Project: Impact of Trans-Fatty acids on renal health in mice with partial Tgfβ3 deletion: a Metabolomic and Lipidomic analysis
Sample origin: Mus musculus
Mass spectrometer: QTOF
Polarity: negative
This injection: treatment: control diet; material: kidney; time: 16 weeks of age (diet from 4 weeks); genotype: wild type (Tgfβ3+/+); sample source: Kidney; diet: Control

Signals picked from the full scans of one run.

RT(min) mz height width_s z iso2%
4.41 417.208 6.4e3 12 1 -
4.41 401.164 6.1e3 12 1 26
4.41 432.182 5.0e3 10 1 -
4.41 446.162 4.6e3 11 1 -
4.41 255.233 4.0e3 11 - -
4.63 464.315 6.2e3 11 1 -
4.66 217.861 3.3e3 772 - -
4.91 417.224 3.8e3 12 1 -
4.93 281.249 3.9e3 15 1 -
4.93 427.179 3.9e3 13 1 -
4.96 561.301 3.4e3 9 1 -
4.98 502.224 2.0e4 9 1 6
4.98 492.195 5.6e3 9 1 36
4.99 473.272 7.9e3 8 1 -
5.44 465.305 5.4e4 12 1 9
6.26 283.265 4.3e3 12 1 -
6.26 460.213 3.9e3 14 1 -
6.28 445.239 5.1e3 13 1 -
6.28 419.240 4.7e3 13 1 -
6.28 429.195 4.5e3 13 1 24
6.29 474.193 3.7e3 14 1 -
6.74 210.950 3.5e3 461 - -
6.76 162.983 1.4e4 1005 - -
6.86 270.971 4.6e3 411 - -
6.91 224.965 5.6e3 574 - -
7.06 832.534 3.8e3 39 1 -
7.06 834.548 3.3e3 33 1 24
7.21 252.997 6.1e3 488 - -
7.39 355.029 1.5e4 501 1 -
7.41 812.508 5.6e3 28 1 -
8.13 429.048 3.6e3 496 - -
8.14 754.077 4.4e3 565 - -
8.23 383.983 3.7e4 495 - -
8.33 758.498 3.3e3 15 1 19
8.48 385.982 5.6e3 486 - -
8.53 532.022 6.6e3 484 - -
8.74 447.976 4.4e3 261 - -
8.83 375.951 4.7e3 186 - -
8.83 812.510 3.7e3 20 1 -
8.96 328.956 4.4e3 184 1 -
8.99 373.954 1.0e4 259 1 -
9.04 299.937 3.6e3 296 - -
9.26 254.937 3.8e3 187 - -
9.28 458.003 1.1e4 500 1 -
9.28 281.010 1.1e4 497 - -
9.41 576.276 7.2e3 15 1 11
9.41 519.327 4.7e3 14 1 -
9.41 533.343 4.4e3 15 1 -
9.43 566.247 1.9e4 19 1 38
9.43 521.323 1.5e4 14 1 8
9.43 556.218 1.4e4 20 1 64
9.44 547.323 4.5e4 15 1 7
9.44 307.856 4.2e3 760 - -
9.46 994.936 8.8e3 130 - -
9.48 352.859 4.0e3 403 - -
9.49 320.887 3.3e3 507 - -
9.79 798.528 7.4e3 16 1 16
9.84 776.499 1.3e4 16 1 26
10.01 281.010 1.1e4 254 - -
10.18 904.600 4.0e3 15 1 23
10.26 255.011 4.3e3 253 - -
10.33 329.030 5.2e3 251 - -
10.43 429.048 3.2e3 244 - -
10.44 355.029 1.4e4 249 - -
10.86 798.529 6.2e3 30 1 -
10.86 922.611 3.3e3 13 1 23
10.91 740.488 3.2e3 21 1 -
11.06 220.976 5.4e3 1338 - -
11.14 778.514 1.7e4 16 1 48
11.18 338.985 8.9e3 363 - -
11.19 221.948 3.4e3 326 - -
11.28 782.533 4.9e3 41 1 -
11.38 906.616 5.5e3 14 1 18
11.41 745.551 3.6e4 26 1 12
11.49 299.936 4.4e3 255 - -
11.53 254.937 4.9e3 254 - -
11.84 733.550 3.6e3 25 - -
11.89 116.929 6.0e3 873 - -
11.93 447.975 4.9e3 252 - -
11.94 356.030 3.8e3 244 - -
12.08 174.956 1.1e4 602 - -
12.08 328.956 5.3e3 246 - -
12.09 459.004 4.5e3 357 - -
12.11 744.563 3.3e3 13 - -
12.16 373.954 1.3e4 248 - -
12.19 580.495 1.3e4 15 1 11
12.21 375.951 6.1e3 249 - -
12.29 235.926 3.3e3 104 - -
12.29 293.987 3.3e3 354 - -
12.38 782.532 4.2e3 20 1 -
12.53 747.568 3.4e5 21 1 8
12.53 815.553 1.9e4 25 1 12
12.53 687.545 9.0e3 22 1 -
12.53 532.021 7.7e3 360 - -
12.53 878.512 3.5e3 24 1 -
12.54 458.003 1.2e4 358 - -
12.54 893.493 6.5e3 25 1 -
12.56 892.488 6.1e3 26 - -
12.58 750.574 5.0e3 28 - -
12.58 533.022 3.3e3 359 - -
